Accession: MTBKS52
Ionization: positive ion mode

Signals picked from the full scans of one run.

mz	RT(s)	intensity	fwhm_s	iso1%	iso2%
111.030	29	7.6e0	7	-	-
130.969	30	3.2e1	10	-	-
117.939	30	1.4e1	4	-	-
420.794	30	2.0e0	4	-	-
106.996	31	4.5e0	6	-	-
129.052	31	3.0e0	4	-	-
158.005	32	9.5e0	4	-	-
100.933	33	7.1e0	4	-	-
130.008	33	4.1e0	6	-	-
145.934	33	2.0e1	6	-	-
101.967	33	4.1e0	5	-	-
100.510	33	3.0e0	6	-	-
137.066	34	3.0e0	5	-	-
135.942	35	1.2e1	7	-	-
118.946	35	7.7e0	4	-	-
102.020	35	5.1e0	4	-	-
111.019	36	7.1e0	4	-	-
143.966	36	1.5e1	5	-	-
186.960	37	1.9e1	5	-	-
107.956	38	5.1e0	2	-	-
106.992	39	3.0e0	5	-	-
241.885	40	6.1e0	3	-	-
123.042	42	3.0e1	4	-	-
105.008	42	2.1e1	4	-	-
133.003	42	3.8e1	4	-	-
703.793	42	3.0e1	4	-	-
116.988	42	2.2e1	5	-	-
244.021	42	2.2e1	3	-	-
758.842	42	1.9e1	4	-	-
814.862	42	8.7e0	3	-	-
556.867	43	3.6e1	2	-	-
110.267	43	2.9e1	3	-	-
496.919	43	2.7e1	4	-	-
130.021	43	2.5e1	4	-	-
900.798	43	1.6e1	3	-	-
330.860	43	3.0e1	3	-	-
242.008	44	2.2e1	3	-	-
1462.311	47	3.7e1	2	-	-
1203.440	47	3.4e1	3	-	-
1251.446	47	3.1e1	3	-	-
